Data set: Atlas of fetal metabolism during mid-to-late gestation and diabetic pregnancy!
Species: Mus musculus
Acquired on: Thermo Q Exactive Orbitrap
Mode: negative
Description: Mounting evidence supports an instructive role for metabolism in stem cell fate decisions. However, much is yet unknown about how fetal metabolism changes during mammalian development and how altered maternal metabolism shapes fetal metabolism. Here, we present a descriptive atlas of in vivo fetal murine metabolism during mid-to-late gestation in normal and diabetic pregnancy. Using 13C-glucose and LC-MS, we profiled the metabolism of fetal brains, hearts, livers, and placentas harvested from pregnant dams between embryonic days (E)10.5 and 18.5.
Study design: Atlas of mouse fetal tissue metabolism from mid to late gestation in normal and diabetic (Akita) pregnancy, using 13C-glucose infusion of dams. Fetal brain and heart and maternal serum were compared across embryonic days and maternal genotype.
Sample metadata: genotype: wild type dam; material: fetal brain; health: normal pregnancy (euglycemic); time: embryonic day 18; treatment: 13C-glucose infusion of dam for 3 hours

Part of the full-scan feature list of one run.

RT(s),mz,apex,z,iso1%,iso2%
367,180.0927,3.8e4,-,-,-
367,331.0687,3.6e4,-,-,-
367,378.1019,3.2e4,-,-,-
367,330.0651,3.2e4,-,-,-
367,166.0209,2.0e4,-,-,-
371,363.1516,8.7e4,-,-,-
371,245.1127,8.5e4,-,-,-
371,362.1007,7.6e4,-,-,-
371,141.0651,7.2e4,-,-,-
371,135.0453,7.2e4,-,-,-
371,552.2563,3.9e4,-,-,-
371,339.1902,3.9e4,-,-,-
371,361.1235,3.9e4,-,-,-
371,238.0489,3.3e4,-,-,-
371,304.0787,2.2e4,-,-,-
371,184.9869,2.1e4,-,-,-
371,479.0761,1.9e4,-,-,-
371,345.0654,1.9e4,-,-,-
371,216.0132,1.6e4,-,-,-
371,364.0502,1.5e4,-,-,-
374,309.0447,1.2e5,1,19,-
374,99.0434,6.6e4,-,-,-
374,355.0499,5.0e4,-,-,-
374,193.0338,3.4e4,-,-,-
374,502.2738,3.4e4,-,-,-
374,120.0648,3.2e4,-,-,-
374,160.0597,2.4e4,-,-,-
374,191.0541,2.4e4,-,-,-
374,175.0595,2.0e4,-,-,-
374,352.1231,1.8e4,-,-,-
374,236.0760,1.6e4,-,-,-
374,411.1388,1.6e4,-,-,-
374,131.0696,1.5e4,-,-,-
374,343.1126,1.4e4,-,-,-
377,220.1174,1.3e5,-,-,-
377,73.0278,1.2e5,-,-,-
377,103.0019,1.1e5,-,-,-
377,365.1179,9.6e4,-,-,-
377,141.0150,9.1e4,-,-,-
377,158.1168,8.8e4,-,-,-
377,347.1078,7.3e4,-,-,-
377,185.0050,6.7e4,-,-,-
377,262.1283,5.6e4,-,-,-
377,160.0960,5.5e4,-,-,-
377,152.9939,5.2e4,-,-,-
377,203.1021,5.1e4,-,-,-
377,325.0393,3.2e4,-,-,-
377,206.1015,3.1e4,-,-,-
377,383.2013,2.9e4,-,-,-
377,225.0364,2.9e4,-,-,-
377,204.0862,2.7e4,-,-,-
377,224.9976,2.6e4,-,-,-
377,209.0649,2.6e4,-,-,-
377,193.0701,2.6e4,-,-,-
377,178.1068,2.5e4,-,-,-
377,287.0672,2.4e4,-,-,-
377,135.0064,2.4e4,-,-,-
377,334.1964,1.8e4,-,-,-
377,74.9921,1.8e4,-,-,-
377,194.9893,1.4e4,-,-,-
377,377.1398,1.3e4,-,-,-
380,133.0124,1.6e5,-,-,-
380,383.1118,1.2e5,1,18,-
380,174.0390,8.5e4,-,-,-
380,327.1575,7.6e4,-,-,-
380,227.1020,6.8e4,-,-,-
380,437.0676,6.3e4,-,-,-
380,154.0160,5.9e4,-,-,-
380,345.1018,5.4e4,-,-,-
380,173.0804,4.2e4,-,-,-
380,195.0732,3.7e4,-,-,-
380,144.1011,3.0e4,-,-,-
380,316.0949,3.0e4,-,-,-
380,161.0550,2.1e4,-,-,-
380,187.0958,1.3e4,-,-,-
383,303.0565,8.1e4,-,-,-
383,315.0912,7.5e4,-,-,-
383,197.0204,5.6e4,-,-,-
383,323.0771,5.4e4,-,-,-
383,267.0237,4.9e4,-,-,-
383,335.0481,4.3e4,-,-,-
383,406.1459,2.2e4,-,-,-
383,403.0258,2.2e4,-,-,-
383,178.0701,2.0e4,-,-,-
383,157.0100,1.7e4,-,-,-
383,230.9847,1.5e4,-,-,-
386,307.0653,1.6e5,1,12,-
386,140.9174,8.7e4,-,-,-
386,142.9154,8.4e4,-,-,-
386,252.9339,7.1e4,-,-,-
386,254.9317,7.0e4,-,-,-
386,182.9556,6.4e4,-,-,-
386,256.0578,2.5e4,-,-,-
386,178.8134,2.2e4,-,-,-
386,252.0531,2.2e4,-,-,-
386,283.0283,1.9e4,-,-,-
386,353.0876,1.8e4,-,-,-
386,284.1238,1.8e4,-,-,-
386,435.0518,1.7e4,-,-,-
386,282.2787,1.5e4,-,-,-
